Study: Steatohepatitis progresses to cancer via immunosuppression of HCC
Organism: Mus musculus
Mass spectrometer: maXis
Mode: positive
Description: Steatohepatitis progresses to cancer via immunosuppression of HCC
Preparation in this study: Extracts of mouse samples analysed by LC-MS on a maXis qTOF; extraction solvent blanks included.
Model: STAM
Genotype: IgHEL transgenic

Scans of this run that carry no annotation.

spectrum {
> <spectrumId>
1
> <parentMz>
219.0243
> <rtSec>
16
# m/z|rel. int.
80.945|54
82.945|181
86.097|49
90.978|149
102.087|46
129.100|38
134.022|75
142.085|51
147.021|60
149.990|284
150.014|160
150.997|49
159.049|135
177.063|131
190.003|47
200.110|38
202.013|47
219.023|999
}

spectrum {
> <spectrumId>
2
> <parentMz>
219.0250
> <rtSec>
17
# m/z|rel. int.
81.035|641
84.047|326
86.098|500
87.040|435
100.075|337
102.058|771
120.060|695
123.044|359
129.101|511
130.048|826
141.996|435
148.061|521
173.135|391
174.110|326
175.121|445
200.125|359
201.090|999
204.081|706
}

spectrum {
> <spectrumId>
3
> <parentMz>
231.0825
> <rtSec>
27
# m/z|rel. int.
86.095|113
90.950|46
100.077|100
114.055|48
120.032|55
129.055|66
132.103|123
140.073|48
142.054|53
151.041|81
160.099|48
198.070|43
205.090|45
207.063|50
213.090|61
214.089|46
229.233|46
231.083|999
}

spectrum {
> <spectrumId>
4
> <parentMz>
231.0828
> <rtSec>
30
# m/z|rel. int.
86.095|48
100.071|73
109.028|50
124.118|48
126.053|43
130.083|118
131.052|57
132.097|109
140.030|70
151.126|43
152.072|93
154.076|54
171.066|68
185.046|68
214.070|48
217.078|45
219.067|48
231.082|999
}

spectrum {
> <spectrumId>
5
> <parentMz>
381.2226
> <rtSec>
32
# m/z|rel. int.
110.069|55
117.051|91
126.054|395
132.102|85
138.054|421
144.065|361
168.065|129
186.076|418
187.078|69
204.084|999
205.091|72
223.155|57
250.127|585
251.134|105
252.070|58
253.088|71
379.159|60
379.196|89
}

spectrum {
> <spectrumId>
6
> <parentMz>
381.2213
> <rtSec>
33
# m/z|rel. int.
86.098|73
92.963|51
126.054|560
132.105|136
136.070|59
137.048|83
138.057|125
144.065|410
154.084|79
168.061|73
182.076|57
186.076|398
191.096|50
204.086|999
205.089|83
249.095|79
250.126|612
251.126|61
}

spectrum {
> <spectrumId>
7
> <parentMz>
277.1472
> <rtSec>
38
# m/z|rel. int.
86.099|256
128.104|208
132.101|767
138.040|169
139.088|251
144.096|203
153.039|179
156.052|183
161.065|381
168.103|208
171.110|290
216.030|169
230.136|999
231.142|164
248.154|241
258.132|999
258.190|188
259.143|410
}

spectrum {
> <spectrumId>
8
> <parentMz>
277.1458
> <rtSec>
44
# m/z|rel. int.
129.102|194
130.050|113
132.104|260
140.105|121
143.059|118
144.101|168
160.042|113
161.064|239
173.126|129
187.113|160
210.113|294
212.121|150
230.140|721
231.147|150
258.133|999
260.112|136
260.145|404
277.144|320
}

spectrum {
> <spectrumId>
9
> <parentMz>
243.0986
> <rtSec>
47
# m/z|rel. int.
113.060|103
118.058|115
120.082|131
127.049|999
132.104|111
136.988|151
147.030|111
166.056|103
166.081|230
172.026|107
173.034|103
173.983|139
177.036|147
194.048|115
200.136|107
215.106|230
219.014|107
224.112|111
}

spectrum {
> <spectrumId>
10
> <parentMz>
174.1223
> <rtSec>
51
# m/z|rel. int.
86.096|49
86.952|75
87.046|45
95.080|64
109.847|43
118.085|94
130.083|45
132.900|40
137.058|102
140.999|45
141.053|43
143.047|66
147.115|40
150.967|42
163.051|49
167.953|69
167.973|73
174.121|999
}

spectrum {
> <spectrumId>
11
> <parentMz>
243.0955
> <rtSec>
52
# m/z|rel. int.
84.960|125
113.107|99
120.079|308
127.048|999
143.029|95
147.036|91
166.083|258
172.028|95
181.063|152
182.117|125
183.028|114
185.093|95
189.079|91
207.104|110
209.027|110
209.129|122
226.084|95
236.121|114
}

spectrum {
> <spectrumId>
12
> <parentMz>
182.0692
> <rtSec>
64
# m/z|rel. int.
97.969|145
98.976|64
104.054|54
112.050|58
130.085|56
130.969|66
131.972|145
135.065|78
136.076|123
141.955|334
147.049|58
155.059|66
158.980|97
159.968|999
176.093|58
176.976|64
177.980|90
182.068|456
}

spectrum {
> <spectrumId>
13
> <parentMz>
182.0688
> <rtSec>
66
# m/z|rel. int.
94.066|102
96.083|91
96.973|102
97.967|216
111.972|80
113.963|519
130.081|106
131.978|80
141.955|410
142.138|143
157.972|176
158.010|132
159.038|128
159.967|999
173.090|139
173.184|80
177.979|355
182.069|651
}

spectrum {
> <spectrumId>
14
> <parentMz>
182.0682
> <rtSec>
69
# m/z|rel. int.
97.970|269
98.976|121
113.965|272
114.013|106
116.986|91
131.972|76
135.042|72
136.944|98
137.172|110
140.037|125
141.957|428
142.955|79
159.966|749
163.018|106
164.065|197
170.997|201
177.979|212
182.068|999
}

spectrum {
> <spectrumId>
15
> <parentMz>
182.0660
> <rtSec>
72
# m/z|rel. int.
97.970|108
102.050|54
113.966|225
115.976|65
129.063|58
137.045|48
139.086|54
139.968|96
141.956|583
142.957|50
147.108|69
159.969|612
162.988|50
163.070|48
167.036|60
170.010|69
177.980|129
182.069|999
}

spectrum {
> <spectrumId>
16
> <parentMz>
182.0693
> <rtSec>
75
# m/z|rel. int.
97.969|219
99.040|135
113.965|396
115.980|143
131.972|405
136.087|131
139.999|126
140.045|181
141.958|413
154.998|131
157.971|299
159.083|118
159.967|999
165.100|472
167.048|164
176.989|232
177.981|261
182.067|919
}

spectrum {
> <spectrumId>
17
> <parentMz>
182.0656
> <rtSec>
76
# m/z|rel. int.
84.965|102
98.976|164
113.961|289
121.068|79
123.078|72
131.975|95
134.060|72
139.968|118
141.958|453
154.081|76
158.966|72
159.969|999
160.974|92
167.041|99
170.081|108
175.986|164
177.979|329
182.066|470
}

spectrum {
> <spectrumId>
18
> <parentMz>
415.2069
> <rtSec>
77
# m/z|rel. int.
126.056|265
132.096|58
137.044|267
138.055|200
141.066|51
144.065|351
166.084|129
176.058|54
186.077|406
204.086|763
205.088|61
250.128|999
251.129|171
253.087|125
271.148|81
275.119|51
304.146|74
312.165|51
}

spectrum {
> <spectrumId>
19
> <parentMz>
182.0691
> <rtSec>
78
# m/z|rel. int.
97.000|75
97.968|449
113.965|429
116.975|69
136.077|89
141.959|294
152.089|69
152.128|181
154.086|78
156.137|95
157.972|153
158.976|81
159.929|72
159.968|999
164.070|147
171.020|127
171.078|75
182.067|331
}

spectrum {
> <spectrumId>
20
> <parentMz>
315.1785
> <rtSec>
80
# m/z|rel. int.
86.088|616
123.054|574
137.047|956
143.118|722
167.061|680
169.066|999
176.106|680
185.091|701
186.126|701
201.085|892
208.115|574
215.138|956
219.113|722
283.125|638
295.162|616
296.121|829
298.151|722
313.307|574
}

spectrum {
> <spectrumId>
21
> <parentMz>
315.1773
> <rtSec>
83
# m/z|rel. int.
100.081|144
110.073|144
136.050|128
137.044|187
138.054|128
138.077|120
146.091|124
159.035|288
159.085|128
183.073|155
186.083|124
215.142|140
215.172|144
217.133|128
239.110|167
272.165|202
278.099|210
315.178|999
}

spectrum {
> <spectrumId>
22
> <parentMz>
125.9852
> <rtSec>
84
# m/z|rel. int.
84.961|999
102.949|110
102.969|253
123.024|68
}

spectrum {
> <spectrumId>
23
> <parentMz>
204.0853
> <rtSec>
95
# m/z|rel. int.
84.047|122
86.096|160
98.062|104
105.069|85
108.041|125
113.089|56
126.055|580
127.059|85
132.103|344
138.055|203
144.065|740
160.038|71
168.062|72
174.995|59
175.093|55
185.901|55
186.075|999
204.083|800
}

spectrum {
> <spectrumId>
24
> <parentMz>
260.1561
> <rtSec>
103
# m/z|rel. int.
86.098|915
129.103|269
130.085|340
143.118|777
144.122|210
164.074|222
171.110|999
201.122|214
214.140|466
216.125|281
240.093|269
242.149|382
243.137|378
243.167|273
244.119|487
250.143|281
251.147|206
255.126|222
}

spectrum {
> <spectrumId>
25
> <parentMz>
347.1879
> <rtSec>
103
# m/z|rel. int.
86.098|428
105.073|305
116.069|416
130.049|274
173.127|285
198.111|611
213.156|440
214.155|242
228.130|400
229.120|329
281.194|254
328.147|254
329.183|539
330.164|258
345.122|242
345.170|674
345.199|999
347.189|943
}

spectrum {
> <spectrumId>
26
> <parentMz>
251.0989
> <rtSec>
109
# m/z|rel. int.
84.082|163
86.094|88
120.083|249
136.059|116
136.083|110
138.054|116
151.074|127
152.066|92
166.086|217
176.086|94
194.082|86
195.111|90
211.047|104
225.118|100
232.110|86
235.137|100
241.124|88
251.099|999
}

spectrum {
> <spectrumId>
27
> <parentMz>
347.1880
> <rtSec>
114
# m/z|rel. int.
86.098|792
116.072|311
118.089|358
130.053|368
132.101|519
136.075|523
171.077|339
185.165|325
199.105|382
213.159|316
216.095|589
217.080|744
219.131|368
229.112|320
247.111|386
329.180|599
345.190|382
347.185|999
}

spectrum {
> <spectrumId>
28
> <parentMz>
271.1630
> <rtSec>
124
# m/z|rel. int.
85.065|65
95.063|63
110.073|134
116.070|126
136.078|74
139.085|92
156.088|86
157.094|71
159.078|89
160.039|77
208.181|61
224.155|69
251.147|69
254.101|89
265.065|65
265.798|65
269.109|77
271.163|999
}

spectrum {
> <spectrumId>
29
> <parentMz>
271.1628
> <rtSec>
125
# m/z|rel. int.
86.095|73
108.058|71
110.085|92
116.072|214
129.101|81
136.084|105
139.084|172
139.124|67
154.991|66
156.089|66
165.101|89
175.111|69
185.162|89
201.099|81
205.133|66
234.086|71
269.181|78
271.163|999
}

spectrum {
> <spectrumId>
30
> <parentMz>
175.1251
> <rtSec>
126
# m/z|rel. int.
75.027|164
97.065|31
101.081|24
114.068|30
114.090|99
128.051|34
129.053|28
132.953|40
141.088|109
154.085|28
155.978|47
156.046|69
156.102|128
157.082|37
158.087|44
159.098|32
165.110|46
175.126|999
}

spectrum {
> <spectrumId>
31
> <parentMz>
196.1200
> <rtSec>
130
# m/z|rel. int.
78.925|143
84.082|160
86.094|238
120.044|143
120.080|623
121.086|190
129.103|112
136.048|186
147.113|216
150.073|151
151.076|190
156.087|117
165.118|121
172.978|117
173.969|121
179.118|134
187.109|112
196.120|999
}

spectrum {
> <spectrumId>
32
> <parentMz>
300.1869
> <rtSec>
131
# m/z|rel. int.
86.096|81
116.066|88
120.083|78
132.079|91
136.063|375
137.066|103
141.104|235
145.030|122
163.042|269
182.120|81
223.097|80
227.171|86
229.154|391
257.183|91
279.143|96
283.108|93
298.176|155
300.187|999
}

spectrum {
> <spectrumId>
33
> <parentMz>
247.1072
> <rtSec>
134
# m/z|rel. int.
86.096|112
114.057|131
129.101|117
158.058|226
159.095|131
169.086|126
172.076|126
174.087|114
183.049|117
184.072|223
185.103|119
186.091|181
206.082|174
212.070|255
229.098|176
230.080|124
230.140|146
247.109|999
}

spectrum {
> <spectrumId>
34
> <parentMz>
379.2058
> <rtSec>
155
# m/z|rel. int.
86.099|941
114.091|396
120.079|536
127.084|310
129.100|454
136.075|999
145.098|268
200.124|318
217.153|310
235.142|277
259.163|912
261.162|277
263.137|380
301.117|277
368.654|359
377.125|347
377.179|632
377.206|574
}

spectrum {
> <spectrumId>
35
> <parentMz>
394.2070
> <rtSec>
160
# m/z|rel. int.
86.098|245
110.070|233
116.073|223
120.081|234
138.067|178
140.105|221
166.060|905
213.157|220
223.155|206
228.135|130
245.112|185
246.115|260
251.150|227
264.088|442
279.140|742
376.193|242
392.189|482
394.211|999
}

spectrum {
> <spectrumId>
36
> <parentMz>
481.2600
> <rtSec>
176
# m/z|rel. int.
86.099|69
110.072|72
120.080|101
183.148|70
195.114|62
207.111|69
213.086|60
213.122|135
231.115|72
237.126|60
264.147|58
417.199|79
425.242|62
463.225|80
478.276|108
478.770|65
479.296|104
481.261|999
}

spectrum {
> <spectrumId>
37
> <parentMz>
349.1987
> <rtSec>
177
# m/z|rel. int.
86.095|619
116.070|496
120.078|638
129.100|425
130.047|419
131.083|400
216.145|599
221.126|406
231.075|445
234.120|812
237.083|799
313.179|999
315.198|438
331.122|425
331.191|941
347.133|980
347.166|748
347.223|670
}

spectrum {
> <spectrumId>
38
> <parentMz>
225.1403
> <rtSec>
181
# m/z|rel. int.
84.082|163
90.059|176
120.083|150
125.081|158
131.074|176
135.057|132
162.091|145
168.097|202
172.027|167
172.111|251
177.098|189
185.120|238
192.030|220
192.106|145
194.125|246
202.135|132
203.140|141
225.138|999
}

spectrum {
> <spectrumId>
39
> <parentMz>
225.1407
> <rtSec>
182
# m/z|rel. int.
83.086|218
126.089|223
131.091|77
132.064|82
142.093|96
145.105|74
147.109|104
148.108|74
152.008|88
161.088|128
174.058|77
184.028|125
191.155|80
194.121|93
201.121|88
202.138|229
207.106|213
225.140|999
}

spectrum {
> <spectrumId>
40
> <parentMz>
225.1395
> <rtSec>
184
# m/z|rel. int.
91.055|92
117.966|92
126.092|120
147.119|148
152.053|117
163.112|92
167.077|95
180.094|117
194.060|127
194.116|176
200.071|117
202.139|215
203.138|106
204.081|106
207.105|99
208.130|99
215.126|102
225.142|999
}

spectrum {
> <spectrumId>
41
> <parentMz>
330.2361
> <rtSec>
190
# m/z|rel. int.
86.096|407
116.072|999
117.073|306
129.069|172
132.098|205
154.124|339
167.038|169
171.151|169
185.159|348
199.145|495
213.162|381
214.164|185
215.139|280
229.151|319
281.130|169
283.195|182
311.179|169
328.215|403
}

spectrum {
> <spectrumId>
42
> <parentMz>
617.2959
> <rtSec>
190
# m/z|rel. int.
86.096|107
136.075|129
155.077|94
185.126|81
205.063|144
213.120|108
214.113|94
215.139|122
231.091|96
276.098|87
284.124|115
375.177|91
405.146|112
614.281|86
614.375|86
615.290|83
615.333|168
617.295|999
}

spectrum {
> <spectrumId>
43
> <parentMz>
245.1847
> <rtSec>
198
# m/z|rel. int.
86.009|103
86.097|999
107.088|111
120.083|128
124.116|118
181.071|121
187.097|107
189.040|103
200.133|118
203.216|139
204.158|96
207.134|96
208.103|111
214.803|107
218.097|132
223.100|118
241.142|157
245.182|935
}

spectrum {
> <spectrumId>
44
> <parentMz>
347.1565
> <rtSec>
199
# m/z|rel. int.
86.097|230
120.081|128
136.076|124
156.080|130
165.101|124
182.068|109
204.064|215
209.024|104
268.166|143
275.117|104
286.119|119
291.196|141
329.159|102
331.193|245
334.120|104
345.186|119
345.218|206
347.157|999
}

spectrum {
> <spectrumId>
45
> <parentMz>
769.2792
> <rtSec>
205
# m/z|rel. int.
124.075|65
180.102|796
181.103|91
215.136|32
260.056|35
303.169|999
304.172|173
305.181|57
377.142|28
378.204|30
384.201|35
385.143|205
386.141|63
410.167|57
605.331|165
606.338|97
687.308|53
688.313|36
}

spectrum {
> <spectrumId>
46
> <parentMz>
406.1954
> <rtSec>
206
# m/z|rel. int.
86.098|107
116.071|174
126.052|108
180.095|79
202.083|478
213.123|91
255.138|92
289.151|125
325.151|999
326.156|134
327.163|74
348.234|74
369.232|92
387.245|143
388.181|161
389.190|77
404.214|137
406.192|492
}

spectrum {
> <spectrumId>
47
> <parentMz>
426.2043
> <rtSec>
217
# m/z|rel. int.
116.071|71
120.079|49
126.090|73
173.131|47
180.101|999
181.105|88
185.130|44
197.133|46
211.143|42
305.185|502
335.236|55
353.246|200
354.252|48
371.258|239
372.256|64
389.268|276
390.265|65
424.186|100
}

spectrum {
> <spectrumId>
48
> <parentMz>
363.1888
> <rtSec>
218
# m/z|rel. int.
110.060|217
117.041|186
153.137|205
203.080|201
215.142|194
217.097|205
218.116|492
239.135|240
246.110|999
256.108|194
271.107|236
301.143|294
336.159|201
336.191|635
337.199|217
361.163|325
361.214|232
363.194|240
}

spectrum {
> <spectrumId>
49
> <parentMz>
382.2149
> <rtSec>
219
# m/z|rel. int.
86.098|105
166.084|107
180.101|999
187.083|131
203.108|101
213.118|161
227.138|109
230.108|103
236.137|109
259.172|168
305.183|408
345.207|151
348.168|109
363.182|111
365.237|117
366.138|115
367.211|125
380.221|188
}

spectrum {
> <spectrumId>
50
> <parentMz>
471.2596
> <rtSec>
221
# m/z|rel. int.
86.098|494
116.072|306
121.079|179
136.076|191
167.117|231
169.135|208
214.155|271
215.160|167
223.151|179
231.171|170
243.112|228
254.114|211
355.237|251
358.179|199
451.265|176
469.240|375
469.294|300
471.256|999
}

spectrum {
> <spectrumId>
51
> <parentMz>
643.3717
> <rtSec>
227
# m/z|rel. int.
86.098|71
120.079|66
136.075|84
187.143|57
209.089|45
211.140|52
212.105|63
213.117|43
216.118|43
236.122|151
312.196|51
333.177|999
334.179|156
335.178|43
435.217|64
641.258|51
641.326|137
643.365|383
}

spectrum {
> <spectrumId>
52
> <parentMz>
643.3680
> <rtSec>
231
# m/z|rel. int.
120.080|46
180.104|81
195.111|84
196.133|51
201.123|49
213.122|82
236.122|107
308.165|44
333.176|999
334.137|46
334.181|89
369.218|50
498.250|46
558.677|42
640.279|56
641.316|67
641.330|72
641.404|54
}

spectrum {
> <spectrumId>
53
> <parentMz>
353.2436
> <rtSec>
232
# m/z|rel. int.
159.120|84
181.100|98
199.116|79
199.149|105
215.138|79
252.182|87
255.178|72
287.201|72
289.232|69
307.196|72
315.194|161
317.226|90
335.229|152
336.237|102
351.181|87
351.220|84
351.255|97
353.242|999
}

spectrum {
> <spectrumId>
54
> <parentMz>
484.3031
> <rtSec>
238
# m/z|rel. int.
86.098|50
116.070|93
136.075|55
180.094|53
182.075|53
203.046|123
204.055|52
243.080|104
335.236|54
345.138|53
353.200|53
367.235|71
385.237|73
403.252|59
404.248|63
481.294|50
482.285|150
484.304|999
}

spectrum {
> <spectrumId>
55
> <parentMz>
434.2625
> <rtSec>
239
# m/z|rel. int.
86.098|54
116.070|54
120.080|70
168.104|67
180.099|57
193.095|79
194.105|163
263.177|120
308.106|39
308.181|78
309.178|141
319.109|39
361.228|39
414.305|41
419.239|52
432.241|153
432.306|44
434.263|999
}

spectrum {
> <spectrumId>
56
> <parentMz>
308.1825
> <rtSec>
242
# m/z|rel. int.
120.083|343
150.092|404
153.100|359
164.073|298
175.098|908
176.105|999
185.086|259
207.150|359
210.078|313
216.135|488
221.140|977
236.143|298
244.129|465
245.132|275
245.198|336
262.133|572
271.164|374
273.155|412
}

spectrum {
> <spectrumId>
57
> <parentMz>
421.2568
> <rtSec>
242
# m/z|rel. int.
126.092|748
145.098|461
180.101|538
185.132|596
211.146|678
223.148|461
227.139|596
323.235|859
333.217|579
351.228|777
353.242|461
367.224|859
369.240|789
371.263|508
385.234|871
386.270|654
403.245|999
421.261|987
}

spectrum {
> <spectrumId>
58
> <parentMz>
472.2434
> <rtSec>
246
# m/z|rel. int.
130.050|72
138.092|45
147.113|47
168.066|58
180.101|999
181.104|100
245.103|116
303.171|359
304.173|61
345.182|63
347.160|421
348.164|58
351.182|57
369.192|67
433.151|48
451.168|132
470.262|134
472.243|725
}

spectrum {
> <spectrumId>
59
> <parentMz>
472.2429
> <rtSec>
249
# m/z|rel. int.
86.097|50
121.086|52
124.077|53
168.064|51
180.101|885
181.106|136
303.166|417
304.168|54
345.152|53
347.159|384
348.163|74
351.185|110
369.191|50
451.165|199
469.252|63
470.251|68
470.303|54
472.243|999
}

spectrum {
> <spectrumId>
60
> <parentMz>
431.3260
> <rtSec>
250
# m/z|rel. int.
84.046|54
120.080|132
174.130|50
183.117|72
204.106|101
223.142|49
287.128|49
335.223|51
353.251|69
371.245|50
388.282|344
389.288|127
416.248|73
420.730|55
429.214|136
429.252|144
429.289|143
431.324|999
}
